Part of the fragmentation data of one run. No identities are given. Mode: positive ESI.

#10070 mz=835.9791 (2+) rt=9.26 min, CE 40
| m/z | rel. int. |
|---|---|
| 120.4235 | 13 |
| 146.9820 | 100 |
| 173.0081 | 10 |
| 181.9644 | 10 |
| 300.9726 | 69 |
| 394.8647 | 10 |
| 441.2852 | 26 |
| 542.3245 | 34 |
| 652.5416 | 33 |
| 710.2643 | 23 |
| 776.5308 | 66 |
| 777.5388 | 44 |
| 974.1216 | 11 |

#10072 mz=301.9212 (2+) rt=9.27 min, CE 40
| m/z | rel. int. |
|---|---|
| 300.9615 | 1 |
| 302.1650 | 1 |
| 302.2452 | 100 |

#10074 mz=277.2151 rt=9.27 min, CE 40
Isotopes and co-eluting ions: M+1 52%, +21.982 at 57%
| m/z | rel. int. |
|---|---|
| 55.0550 | 10 |
| 67.0549 | 17 |
| 69.0705 | 8 |
| 79.0549 | 35 |
| 81.0705 | 26 |
| 91.0547 | 12 |
| 93.0704 | 54 |
| 95.0860 | 23 |
| 105.0703 | 7 |
| 107.0860 | 30 |
| 109.1015 | 12 |
| 119.0856 | 8 |
| 121.1014 | 37 |
| 133.1014 | 7 |
| 135.1169 | 30 |
| 147.1167 | 6 |
| 149.1327 | 14 |
| 163.1476 | 7 |
| 214.0384 | 19 |
| 243.2112 | 6 |
| 261.2214 | 13 |
| 277.2145 | 100 |

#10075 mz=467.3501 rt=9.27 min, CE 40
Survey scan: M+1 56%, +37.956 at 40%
| m/z | rel. int. |
|---|---|
| 51.9222 | 22 |
| 51.9257 | 67 |
| 51.9288 | 48 |
| 64.9781 | 33 |
| 104.1070 | 28 |
| 106.1069 | 19 |
| 141.8595 | 20 |
| 184.0748 | 27 |
| 194.9354 | 43 |
| 218.0930 | 100 |
| 218.1184 | 33 |
| 262.9238 | 57 |
| 300.9668 | 50 |
| 330.9087 | 25 |
| 349.2183 | 24 |
| 364.2863 | 21 |
| 449.3011 | 61 |

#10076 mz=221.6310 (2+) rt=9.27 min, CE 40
| m/z | rel. int. |
|---|---|
| 55.0549 | 6 |
| 58.0659 | 31 |
| 67.0549 | 40 |
| 69.0706 | 10 |
| 79.0548 | 11 |
| 81.0704 | 80 |
| 83.0862 | 7 |
| 90.9771 | 28 |
| 93.0704 | 12 |
| 95.0860 | 100 |
| 96.0890 | 6 |
| 105.0702 | 5 |
| 107.0859 | 10 |
| 109.1015 | 58 |
| 119.0858 | 7 |
| 121.1014 | 17 |
| 123.1170 | 24 |
| 133.1015 | 9 |
| 135.1169 | 7 |
| 137.1327 | 10 |
| 147.1169 | 9 |
| 203.1793 | 16 |

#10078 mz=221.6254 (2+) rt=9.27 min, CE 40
| m/z | rel. int. |
|---|---|
| 55.0549 | 8 |
| 58.0659 | 30 |
| 67.0549 | 40 |
| 69.0705 | 10 |
| 79.0548 | 9 |
| 81.0704 | 84 |
| 83.0861 | 7 |
| 90.9771 | 32 |
| 91.0546 | 5 |
| 93.0704 | 11 |
| 95.0859 | 100 |
| 96.0892 | 5 |
| 107.0858 | 10 |
| 109.1015 | 59 |
| 119.0857 | 7 |
| 121.1013 | 16 |
| 123.1170 | 24 |
| 133.1010 | 8 |
| 135.1169 | 9 |
| 137.1325 | 10 |
| 147.1169 | 9 |
| 203.1794 | 17 |

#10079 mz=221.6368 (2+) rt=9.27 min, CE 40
| m/z | rel. int. |
|---|---|
| 55.0550 | 8 |
| 58.0658 | 31 |
| 67.0549 | 42 |
| 69.0706 | 11 |
| 79.0548 | 8 |
| 81.0704 | 81 |
| 83.0860 | 8 |
| 90.9771 | 28 |
| 93.0704 | 11 |
| 95.0859 | 100 |
| 96.0891 | 7 |
| 107.0859 | 10 |
| 109.1015 | 53 |
| 119.0857 | 7 |
| 121.1014 | 21 |
| 123.1170 | 23 |
| 133.1011 | 9 |
| 135.1169 | 7 |
| 137.1325 | 10 |
| 147.1169 | 8 |
| 203.1795 | 16 |
| 214.2747 | 13 |

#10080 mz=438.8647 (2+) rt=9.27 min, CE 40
| m/z | rel. int. |
|---|---|
| 159.6089 | 52 |
| 160.1106 | 8 |
| 168.6142 | 59 |
| 169.1159 | 9 |
| 175.6221 | 8 |
| 177.6195 | 4 |
| 299.2368 | 100 |
| 299.7386 | 33 |

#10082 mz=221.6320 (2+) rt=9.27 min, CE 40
| m/z | rel. int. |
|---|---|
| 55.0550 | 6 |
| 58.0658 | 29 |
| 67.0549 | 44 |
| 69.0705 | 11 |
| 79.0548 | 9 |
| 81.0704 | 88 |
| 83.0859 | 8 |
| 90.9771 | 28 |
| 93.0703 | 10 |
| 95.0859 | 100 |
| 96.0894 | 7 |
| 105.0701 | 5 |
| 107.0859 | 11 |
| 109.1015 | 56 |
| 119.0855 | 6 |
| 121.1014 | 17 |
| 123.1170 | 22 |
| 133.1013 | 8 |
| 135.1167 | 8 |
| 137.1325 | 9 |
| 147.1168 | 7 |
| 203.1796 | 16 |

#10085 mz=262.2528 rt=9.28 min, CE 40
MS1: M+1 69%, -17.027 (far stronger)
| m/z | rel. int. |
|---|---|
| 55.0549 | 10 |
| 67.0547 | 77 |
| 69.0704 | 13 |
| 79.0547 | 17 |
| 81.0702 | 100 |
| 83.0860 | 10 |
| 91.0546 | 11 |
| 93.0702 | 22 |
| 95.0857 | 99 |
| 105.0701 | 10 |
| 107.0857 | 15 |
| 109.1012 | 57 |
| 119.0855 | 10 |
| 121.1011 | 15 |
| 123.1167 | 26 |
| 133.1011 | 13 |
| 135.1166 | 11 |
| 137.1323 | 12 |
| 147.1166 | 10 |
| 149.1323 | 10 |
| 245.2261 | 26 |
| 262.2525 | 12 |

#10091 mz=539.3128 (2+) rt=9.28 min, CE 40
| m/z | rel. int. |
|---|---|
| 86.0969 | 19 |
| 104.1072 | 100 |
| 105.1108 | 4 |
| 125.0000 | 4 |
| 136.9312 | 3 |
| 180.9570 | 5 |
| 184.0733 | 7 |
| 198.9679 | 3 |
| 213.5960 | 3 |
| 319.1940 | 8 |
| 337.2048 | 5 |
| 473.1974 | 4 |
| 502.3282 | 8 |
| 509.7758 | 9 |
| 510.2779 | 4 |
| 539.3141 | 90 |
| 974.5212 | 5 |

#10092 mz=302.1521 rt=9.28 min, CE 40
| m/z | rel. int. |
|---|---|
| 300.9551 | 1 |
| 302.1617 | 1 |
| 302.2448 | 100 |
| 302.3506 | 1 |

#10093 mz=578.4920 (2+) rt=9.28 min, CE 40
| m/z | rel. int. |
|---|---|
| 159.6088 | 49 |
| 160.1104 | 6 |
| 168.6141 | 60 |
| 169.1156 | 7 |
| 175.6219 | 7 |
| 177.6193 | 4 |
| 299.2367 | 100 |
| 299.7385 | 26 |
| 438.8646 | 24 |
| 439.3660 | 10 |

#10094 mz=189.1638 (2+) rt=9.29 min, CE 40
| m/z | rel. int. |
|---|---|
| 55.0551 | 1 |
| 57.0710 | 1 |
| 67.0549 | 4 |
| 69.0705 | 2 |
| 79.0548 | 5 |
| 81.0705 | 8 |
| 91.0547 | 10 |
| 93.0703 | 7 |
| 95.0860 | 13 |
| 105.0702 | 13 |
| 107.0859 | 14 |
| 109.1015 | 4 |
| 119.0857 | 15 |
| 121.1013 | 12 |
| 131.0853 | 1 |
| 133.1012 | 24 |
| 135.1163 | 1 |
| 145.1014 | 1 |
| 147.1168 | 16 |
| 161.1325 | 6 |
| 189.1637 | 100 |
| 300.9474 | 1 |

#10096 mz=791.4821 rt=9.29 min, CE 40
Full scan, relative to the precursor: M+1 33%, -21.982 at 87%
| m/z | rel. int. |
|---|---|
| 104.1071 | 3 |
| 124.9377 | 8 |
| 176.9922 | 6 |
| 195.0031 | 7 |
| 198.9744 | 100 |
| 216.9853 | 6 |
| 300.9639 | 6 |
| 461.2044 | 4 |
| 791.4800 | 49 |

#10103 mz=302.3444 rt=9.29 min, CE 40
| m/z | rel. int. |
|---|---|
| 216.0409 | 34 |
| 216.0729 | 100 |

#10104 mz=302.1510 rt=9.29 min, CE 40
| m/z | rel. int. |
|---|---|
| 300.9792 | 1 |
| 302.2452 | 100 |

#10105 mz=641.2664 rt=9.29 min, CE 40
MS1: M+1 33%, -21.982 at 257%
| m/z | rel. int. |
|---|---|
| 124.9375 | 9 |
| 286.9899 | 61 |
| 461.2031 | 100 |
| 462.2066 | 6 |
| 641.2662 | 32 |

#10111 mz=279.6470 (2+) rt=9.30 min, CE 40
| m/z | rel. int. |
|---|---|
| 55.0551 | 31 |
| 57.0706 | 16 |
| 67.0549 | 33 |
| 69.0706 | 61 |
| 81.0705 | 57 |
| 83.0861 | 51 |
| 93.0704 | 16 |
| 95.0860 | 67 |
| 97.1015 | 34 |
| 107.0861 | 13 |
| 109.1015 | 51 |
| 114.0917 | 13 |
| 121.1013 | 17 |
| 123.1170 | 27 |
| 133.1013 | 19 |
| 135.1167 | 17 |
| 137.1324 | 15 |
| 147.1168 | 17 |
| 149.1324 | 17 |
| 163.1485 | 12 |
| 245.2263 | 51 |
| 263.2370 | 100 |

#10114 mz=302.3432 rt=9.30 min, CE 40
| m/z | rel. int. |
|---|---|
| 215.2536 | 100 |

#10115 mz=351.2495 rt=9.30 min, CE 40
| m/z | rel. int. |
|---|---|
| 56.9656 | 20 |
| 71.9526 | 3 |
| 90.9772 | 5 |
| 109.9915 | 3 |
| 110.9755 | 5 |
| 128.9863 | 3 |
| 317.2000 | 5 |
| 319.1915 | 100 |
| 320.1975 | 14 |
| 323.2457 | 7 |
| 335.2090 | 6 |
| 336.2200 | 5 |
| 337.2024 | 71 |
| 338.2067 | 9 |
| 351.2515 | 91 |

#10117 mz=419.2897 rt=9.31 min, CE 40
| m/z | rel. int. |
|---|---|
| 56.9666 | 15 |
| 67.0560 | 9 |
| 81.0717 | 9 |
| 86.0982 | 29 |
| 104.1074 | 49 |
| 112.9913 | 33 |
| 125.0000 | 18 |
| 131.0017 | 15 |
| 136.9312 | 9 |
| 154.9417 | 8 |
| 162.9468 | 8 |
| 180.9571 | 11 |
| 184.0736 | 68 |
| 198.9682 | 8 |
| 210.9678 | 13 |
| 240.0997 | 21 |
| 241.1035 | 7 |
| 280.1489 | 100 |
| 319.1938 | 26 |
| 320.1990 | 7 |
| 337.2043 | 18 |
| 419.2876 | 59 |

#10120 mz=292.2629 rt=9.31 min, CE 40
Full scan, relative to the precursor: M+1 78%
| m/z | rel. int. |
|---|---|
| 55.0549 | 9 |
| 67.0549 | 53 |
| 69.0705 | 12 |
| 79.0548 | 11 |
| 81.0704 | 78 |
| 90.9772 | 9 |
| 93.0704 | 21 |
| 95.0860 | 73 |
| 107.0857 | 19 |
| 109.1015 | 45 |
| 121.1014 | 19 |
| 123.1169 | 26 |
| 133.1009 | 8 |
| 135.1171 | 14 |
| 137.1326 | 21 |
| 149.1329 | 11 |
| 156.9544 | 9 |
| 163.1479 | 8 |
| 173.1324 | 8 |
| 257.2266 | 18 |
| 275.2370 | 67 |
| 292.2632 | 100 |

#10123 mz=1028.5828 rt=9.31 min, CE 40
| m/z | rel. int. |
|---|---|
| 75.1013 | 8 |
| 126.1325 | 10 |
| 215.1964 | 24 |
| 215.2215 | 100 |
| 300.9380 | 10 |
| 300.9750 | 27 |
| 465.2107 | 13 |
| 662.6343 | 11 |
| 852.3805 | 11 |
| 922.4835 | 18 |
| 940.4833 | 46 |
| 1028.5811 | 34 |

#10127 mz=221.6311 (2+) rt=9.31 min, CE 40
| m/z | rel. int. |
|---|---|
| 55.0550 | 8 |
| 58.0659 | 20 |
| 67.0549 | 44 |
| 69.0706 | 11 |
| 79.0549 | 8 |
| 81.0705 | 81 |
| 82.0738 | 5 |
| 83.0860 | 7 |
| 90.9771 | 22 |
| 93.0703 | 13 |
| 95.0860 | 100 |
| 96.0891 | 6 |
| 107.0859 | 10 |
| 109.1015 | 58 |
| 119.0859 | 6 |
| 121.1014 | 18 |
| 123.1170 | 24 |
| 133.1015 | 7 |
| 135.1170 | 8 |
| 137.1324 | 9 |
| 147.1169 | 8 |
| 203.1799 | 16 |

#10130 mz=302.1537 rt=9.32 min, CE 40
| m/z | rel. int. |
|---|---|
| 216.0800 | 100 |

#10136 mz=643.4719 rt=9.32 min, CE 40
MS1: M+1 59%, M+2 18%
| m/z | rel. int. |
|---|---|
| 84.9603 | 13 |
| 214.1254 | 9 |
| 214.1485 | 12 |
| 238.1116 | 6 |
| 300.9822 | 5 |
| 316.1954 | 7 |
| 318.2105 | 44 |
| 334.2044 | 8 |
| 336.2209 | 65 |
| 337.2245 | 4 |
| 364.2159 | 100 |
| 365.2220 | 7 |

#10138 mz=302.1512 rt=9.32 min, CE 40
| m/z | rel. int. |
|---|---|
| 215.7740 | 100 |
| 215.8000 | 55 |

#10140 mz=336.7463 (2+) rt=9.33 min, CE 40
| m/z | rel. int. |
|---|---|
| 55.0550 | 41 |
| 56.9655 | 17 |
| 57.0343 | 33 |
| 67.0549 | 85 |
| 69.0705 | 53 |
| 79.0548 | 22 |
| 81.0704 | 100 |
| 83.0861 | 34 |
| 93.0704 | 28 |
| 95.0860 | 94 |
| 97.1017 | 19 |
| 107.0860 | 18 |
| 109.1015 | 39 |
| 121.1014 | 18 |
| 123.1172 | 20 |
| 131.0016 | 54 |
| 133.1013 | 17 |
| 149.0122 | 43 |
| 197.1196 | 44 |
| 205.6327 | 24 |
| 263.2377 | 21 |
| 336.7473 | 55 |

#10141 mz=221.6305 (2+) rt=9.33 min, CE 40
| m/z | rel. int. |
|---|---|
| 55.0550 | 7 |
| 58.0659 | 18 |
| 67.0549 | 42 |
| 69.0705 | 10 |
| 79.0548 | 10 |
| 81.0704 | 84 |
| 83.0860 | 7 |
| 90.9771 | 23 |
| 93.0703 | 11 |
| 95.0859 | 100 |
| 96.0893 | 7 |
| 105.0702 | 6 |
| 107.0859 | 10 |
| 109.1015 | 50 |
| 119.0857 | 5 |
| 121.1013 | 18 |
| 123.1170 | 23 |
| 133.1012 | 7 |
| 135.1169 | 7 |
| 137.1324 | 9 |
| 147.1169 | 8 |
| 203.1796 | 17 |

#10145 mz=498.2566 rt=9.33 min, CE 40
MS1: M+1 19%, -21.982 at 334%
| m/z | rel. int. |
|---|---|
| 62.9824 | 7 |
| 90.9771 | 4 |
| 124.9376 | 33 |
| 142.9480 | 4 |
| 167.9797 | 38 |
| 184.0734 | 11 |
| 185.0771 | 5 |
| 185.9902 | 6 |
| 186.0777 | 4 |
| 215.8698 | 3 |
| 226.9517 | 4 |
| 437.2036 | 100 |
| 438.2068 | 5 |
| 498.2562 | 86 |

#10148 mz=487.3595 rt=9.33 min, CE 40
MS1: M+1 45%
| m/z | rel. int. |
|---|---|
| 90.9772 | 2 |
| 136.9313 | 2 |
| 154.9418 | 3 |
| 172.9518 | 1 |
| 192.9581 | 1 |
| 210.9681 | 1 |
| 228.9778 | 1 |
| 288.9228 | 1 |
| 300.9667 | 2 |
| 305.1575 | 1 |
| 319.1953 | 1 |
| 337.2056 | 1 |
| 350.8916 | 1 |
| 367.1950 | 1 |
| 455.1879 | 2 |
| 473.1976 | 5 |
| 487.3605 | 100 |

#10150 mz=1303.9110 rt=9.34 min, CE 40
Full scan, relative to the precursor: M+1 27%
| m/z | rel. int. |
|---|---|
| 98.9844 | 5 |
| 104.1073 | 17 |
| 125.0000 | 21 |
| 184.0735 | 100 |
| 185.0769 | 7 |
| 520.3397 | 13 |
| 521.3456 | 4 |
| 783.5699 | 3 |
| 784.5823 | 20 |
| 1303.9193 | 10 |

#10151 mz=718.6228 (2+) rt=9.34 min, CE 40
| m/z | rel. int. |
|---|---|
| 146.9818 | 11 |
| 159.6088 | 47 |
| 160.1108 | 12 |
| 168.6140 | 55 |
| 169.1163 | 17 |
| 184.0740 | 8 |
| 221.6562 | 13 |
| 221.6776 | 9 |
| 299.2367 | 100 |
| 299.7374 | 31 |
| 300.9354 | 15 |
| 300.9902 | 9 |
| 319.1939 | 92 |
| 337.2045 | 68 |
| 393.2302 | 41 |
| 438.8671 | 31 |
| 439.2374 | 30 |
| 439.3664 | 18 |
| 577.5132 | 78 |
| 578.5181 | 11 |
| 595.4667 | 8 |
| 631.3876 | 11 |

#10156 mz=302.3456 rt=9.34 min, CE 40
| m/z | rel. int. |
|---|---|
| 213.9454 | 39 |
| 213.9674 | 100 |
| 213.9893 | 72 |
| 216.0527 | 47 |

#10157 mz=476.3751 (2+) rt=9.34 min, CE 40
| m/z | rel. int. |
|---|---|
| 71.0863 | 4 |
| 81.0705 | 4 |
| 95.0859 | 4 |
| 120.9663 | 15 |
| 131.0016 | 7 |
| 145.9978 | 4 |
| 149.0123 | 4 |
| 176.9923 | 4 |
| 195.0031 | 13 |
| 313.2737 | 39 |
| 314.2775 | 4 |
| 336.7472 | 23 |
| 337.2490 | 7 |
| 353.2660 | 6 |
| 415.2221 | 29 |
| 433.2324 | 100 |
| 434.2367 | 9 |

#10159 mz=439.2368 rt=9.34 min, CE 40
| m/z | rel. int. |
|---|---|
| 55.0550 | 6 |
| 56.9655 | 5 |
| 160.1106 | 11 |
| 169.1158 | 11 |
| 240.1272 | 3 |
| 299.2368 | 100 |
| 299.7386 | 39 |
| 300.2397 | 7 |
| 319.1945 | 16 |
| 337.2046 | 9 |
| 393.2317 | 4 |

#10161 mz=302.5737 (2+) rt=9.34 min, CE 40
| m/z | rel. int. |
|---|---|
| 214.2185 | 100 |

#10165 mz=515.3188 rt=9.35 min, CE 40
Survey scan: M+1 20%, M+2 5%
| m/z | rel. int. |
|---|---|
| 104.1070 | 1 |
| 185.0420 | 1 |
| 300.9409 | 1 |
| 300.9849 | 1 |
| 515.3188 | 100 |

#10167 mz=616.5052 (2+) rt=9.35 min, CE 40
| m/z | rel. int. |
|---|---|
| 93.0703 | 7 |
| 95.0860 | 13 |
| 107.0856 | 6 |
| 109.1014 | 8 |
| 119.0853 | 5 |
| 131.0017 | 22 |
| 149.0122 | 26 |
| 159.6094 | 6 |
| 167.0228 | 6 |
| 168.6144 | 5 |
| 197.1203 | 6 |
| 205.6327 | 5 |
| 218.1075 | 11 |
| 318.2104 | 4 |
| 319.1929 | 12 |
| 336.2213 | 10 |
| 336.7473 | 100 |
| 337.2046 | 11 |
| 337.2487 | 37 |
| 337.7532 | 9 |
| 524.1757 | 6 |
| 616.4984 | 72 |

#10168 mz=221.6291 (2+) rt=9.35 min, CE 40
| m/z | rel. int. |
|---|---|
| 55.0550 | 7 |
| 58.0659 | 16 |
| 67.0549 | 41 |
| 69.0706 | 9 |
| 79.0548 | 9 |
| 81.0704 | 86 |
| 83.0861 | 7 |
| 90.9772 | 19 |
| 93.0704 | 12 |
| 95.0860 | 100 |
| 96.0894 | 6 |
| 105.0702 | 5 |
| 107.0859 | 10 |
| 109.1015 | 55 |
| 119.0857 | 6 |
| 121.1014 | 17 |
| 123.1170 | 24 |
| 133.1013 | 8 |
| 135.1171 | 7 |
| 137.1327 | 10 |
| 147.1170 | 8 |
| 203.1796 | 15 |

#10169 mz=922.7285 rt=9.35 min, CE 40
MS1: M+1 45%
| m/z | rel. int. |
|---|---|
| 77.9652 | 11 |
| 162.1351 | 14 |
| 218.1010 | 84 |
| 300.9489 | 16 |
| 318.2100 | 32 |
| 332.1931 | 15 |
| 336.2214 | 65 |
| 364.2159 | 100 |

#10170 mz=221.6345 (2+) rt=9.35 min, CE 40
| m/z | rel. int. |
|---|---|
| 55.0550 | 7 |
| 58.0659 | 19 |
| 67.0548 | 44 |
| 69.0705 | 11 |
| 79.0548 | 9 |
| 81.0704 | 89 |
| 83.0859 | 8 |
| 90.9771 | 22 |
| 93.0703 | 10 |
| 95.0859 | 100 |
| 96.0893 | 6 |
| 107.0858 | 10 |
| 109.1014 | 59 |
| 119.0857 | 5 |
| 121.1013 | 18 |
| 123.1169 | 25 |
| 133.1011 | 8 |
| 135.1169 | 8 |
| 137.1323 | 11 |
| 147.1169 | 9 |
| 161.1322 | 5 |
| 203.1795 | 18 |

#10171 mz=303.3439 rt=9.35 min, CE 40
| m/z | rel. int. |
|---|---|
| 148.9583 | 32 |
| 186.7915 | 33 |
| 216.0187 | 59 |
| 216.0571 | 100 |

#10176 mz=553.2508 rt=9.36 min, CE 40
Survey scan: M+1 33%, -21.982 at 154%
| m/z | rel. int. |
|---|---|
| 124.9376 | 13 |
| 198.9743 | 100 |
| 461.2037 | 92 |
| 462.2068 | 4 |
| 553.2509 | 82 |

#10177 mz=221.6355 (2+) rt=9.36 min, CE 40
| m/z | rel. int. |
|---|---|
| 55.0550 | 7 |
| 58.0659 | 15 |
| 67.0549 | 44 |
| 69.0705 | 11 |
| 79.0548 | 9 |
| 81.0704 | 84 |
| 83.0861 | 8 |
| 90.9771 | 16 |
| 93.0704 | 11 |
| 95.0860 | 100 |
| 96.0893 | 5 |
| 107.0859 | 7 |
| 109.1015 | 56 |
| 119.0857 | 5 |
| 121.1014 | 17 |
| 123.1170 | 23 |
| 133.1014 | 8 |
| 135.1169 | 7 |
| 137.1323 | 10 |
| 147.1167 | 7 |
| 151.1483 | 5 |
| 203.1794 | 15 |

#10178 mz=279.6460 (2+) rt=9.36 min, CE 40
| m/z | rel. int. |
|---|---|
| 55.0550 | 33 |
| 57.0706 | 17 |
| 67.0549 | 30 |
| 69.0705 | 53 |
| 81.0704 | 56 |
| 83.0861 | 46 |
| 93.0705 | 17 |
| 95.0859 | 67 |
| 97.1015 | 32 |
| 100.0758 | 14 |
| 107.0858 | 16 |
| 109.1014 | 48 |
| 114.0916 | 15 |
| 121.1013 | 16 |
| 123.1169 | 24 |
| 133.1013 | 19 |
| 135.1169 | 19 |
| 147.1170 | 16 |
| 149.1323 | 17 |
| 163.1479 | 14 |
| 245.2263 | 62 |
| 263.2369 | 100 |

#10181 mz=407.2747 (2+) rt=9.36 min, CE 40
| m/z | rel. int. |
|---|---|
| 56.9656 | 13 |
| 86.0969 | 37 |
| 104.1073 | 14 |
| 112.9914 | 12 |
| 125.0000 | 33 |
| 129.5244 | 52 |
| 138.5296 | 23 |
| 148.5322 | 22 |
| 157.5375 | 36 |
| 181.0262 | 16 |
| 184.0735 | 61 |
| 240.0995 | 100 |
| 267.6471 | 92 |
| 268.1487 | 22 |
| 276.6526 | 18 |
| 295.1945 | 21 |
| 313.2049 | 74 |
| 314.2085 | 11 |
| 331.2157 | 19 |
| 336.2207 | 14 |
| 407.2750 | 78 |
| 574.4496 | 20 |

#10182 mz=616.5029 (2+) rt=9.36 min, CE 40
| m/z | rel. int. |
|---|---|
| 93.0702 | 8 |
| 95.0859 | 16 |
| 107.0857 | 7 |
| 109.1014 | 10 |
| 119.0857 | 7 |
| 121.1011 | 6 |
| 131.0019 | 22 |
| 133.1012 | 5 |
| 149.0123 | 22 |
| 168.6146 | 7 |
| 205.6334 | 6 |
| 221.6505 | 5 |
| 221.6718 | 6 |
| 300.9840 | 5 |
| 319.1948 | 10 |
| 336.2201 | 12 |
| 336.7472 | 100 |
| 337.2041 | 11 |
| 337.2486 | 45 |
| 337.7498 | 7 |
| 524.1771 | 15 |
| 616.4977 | 91 |

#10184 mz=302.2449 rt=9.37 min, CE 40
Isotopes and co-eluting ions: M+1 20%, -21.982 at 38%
| m/z | rel. int. |
|---|---|
| 300.9422 | 1 |
| 300.9853 | 1 |
| 302.1628 | 1 |
| 302.2452 | 100 |
| 302.3267 | 1 |

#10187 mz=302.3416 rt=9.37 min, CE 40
| m/z | rel. int. |
|---|---|
| 214.1033 | 100 |

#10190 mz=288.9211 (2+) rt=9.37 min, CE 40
| m/z | rel. int. |
|---|---|
| 90.9771 | 100 |
| 220.9347 | 66 |
| 288.9221 | 5 |

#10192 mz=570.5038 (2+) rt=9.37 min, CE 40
| m/z | rel. int. |
|---|---|
| 151.6201 | 6 |
| 160.6254 | 32 |
| 169.6306 | 13 |
| 178.6361 | 5 |
| 184.0735 | 14 |
| 213.4248 | 11 |
| 291.2479 | 79 |
| 291.7495 | 24 |
| 300.2532 | 49 |
| 300.7548 | 17 |
| 302.2337 | 5 |
| 307.2620 | 5 |
| 309.2585 | 8 |
| 320.2433 | 29 |
| 321.2453 | 5 |
| 371.2292 | 6 |
| 430.8760 | 100 |
| 431.3772 | 47 |
| 439.8817 | 17 |
| 440.3842 | 6 |
| 451.3872 | 5 |
| 570.5063 | 22 |

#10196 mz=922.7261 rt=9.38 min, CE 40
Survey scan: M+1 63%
| m/z | rel. int. |
|---|---|
| 71.9985 | 9 |
| 174.1313 | 9 |
| 216.0600 | 28 |
| 216.0808 | 38 |
| 216.0989 | 17 |
| 216.1816 | 10 |
| 300.9323 | 21 |
| 300.9809 | 49 |
| 318.2100 | 42 |
| 336.2191 | 64 |
| 364.2159 | 100 |
| 458.8586 | 9 |
| 710.5464 | 13 |

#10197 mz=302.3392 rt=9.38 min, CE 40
| m/z | rel. int. |
|---|---|
| 300.9654 | 1 |
| 302.1624 | 1 |
| 302.2452 | 100 |

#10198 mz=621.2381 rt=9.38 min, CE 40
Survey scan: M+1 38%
| m/z | rel. int. |
|---|---|
| 124.9380 | 12 |
| 137.0180 | 3 |
| 164.9307 | 4 |
| 198.9745 | 87 |
| 213.9129 | 21 |
| 213.9394 | 12 |
| 300.9629 | 10 |
| 461.2044 | 79 |
| 462.2090 | 5 |
| 553.2517 | 100 |
| 554.2556 | 7 |

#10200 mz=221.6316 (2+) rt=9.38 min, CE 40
| m/z | rel. int. |
|---|---|
| 55.0550 | 8 |
| 58.0659 | 18 |
| 67.0549 | 41 |
| 69.0705 | 10 |
| 79.0548 | 9 |
| 81.0704 | 85 |
| 83.0861 | 7 |
| 90.9771 | 20 |
| 93.0704 | 11 |
| 95.0859 | 100 |
| 105.0701 | 5 |
| 107.0859 | 9 |
| 109.1015 | 57 |
| 119.0857 | 6 |
| 121.1013 | 17 |
| 123.1170 | 25 |
| 133.1012 | 8 |
| 135.1168 | 7 |
| 137.1325 | 9 |
| 147.1169 | 8 |
| 161.1327 | 5 |
| 203.1796 | 16 |

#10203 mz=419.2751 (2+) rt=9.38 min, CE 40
| m/z | rel. int. |
|---|---|
| 86.0970 | 7 |
| 90.9771 | 6 |
| 104.1074 | 10 |
| 112.9912 | 6 |
| 120.5193 | 4 |
| 125.0001 | 4 |
| 129.5245 | 15 |
| 131.0017 | 4 |
| 138.5296 | 7 |
| 148.5322 | 13 |
| 157.5376 | 24 |
| 164.5452 | 4 |
| 184.0735 | 14 |
| 214.4605 | 4 |
| 240.0995 | 5 |
| 270.6418 | 4 |
| 279.1539 | 7 |
| 279.6471 | 100 |
| 280.1487 | 21 |
| 319.1947 | 7 |
| 337.2048 | 4 |
| 350.8953 | 6 |

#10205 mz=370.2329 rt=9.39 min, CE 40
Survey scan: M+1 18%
| m/z | rel. int. |
|---|---|
| 90.9771 | 75 |
| 300.9626 | 5 |
| 302.2455 | 100 |
| 303.2490 | 6 |

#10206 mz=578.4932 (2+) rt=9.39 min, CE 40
| m/z | rel. int. |
|---|---|
| 159.6089 | 51 |
| 160.1107 | 6 |
| 168.6142 | 49 |
| 169.1160 | 5 |
| 175.6221 | 5 |
| 177.6196 | 4 |
| 299.2369 | 100 |
| 299.7387 | 26 |
| 438.8650 | 19 |
| 439.3668 | 8 |

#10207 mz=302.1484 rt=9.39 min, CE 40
| m/z | rel. int. |
|---|---|
| 216.7913 | 100 |

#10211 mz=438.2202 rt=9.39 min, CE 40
| m/z | rel. int. |
|---|---|
| 55.0550 | 4 |
| 299.2367 | 100 |

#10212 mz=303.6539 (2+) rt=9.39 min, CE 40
| m/z | rel. int. |
|---|---|
| 62.4410 | 13 |
| 72.8022 | 6 |
| 77.3760 | 6 |
| 80.6381 | 6 |
| 109.1837 | 6 |
| 122.2214 | 6 |
| 213.5385 | 20 |
| 213.5631 | 100 |
| 214.2371 | 6 |
| 216.4285 | 6 |
| 300.9482 | 22 |
| 300.9893 | 11 |
| 354.8709 | 6 |
| 374.0570 | 7 |

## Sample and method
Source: Triticum aestivum
MS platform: Thermo Q Exactive HF-X Orbitrap
Sample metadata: method: positive polarity, C18; material: grain; strain: Zhoumai 22; extract: 80% methanol; cultivar: ZM22; chromatography: Reversed phase; Thermo Hypersil GOLD C18 (100 x 2.1mm, 1.9um)
Title: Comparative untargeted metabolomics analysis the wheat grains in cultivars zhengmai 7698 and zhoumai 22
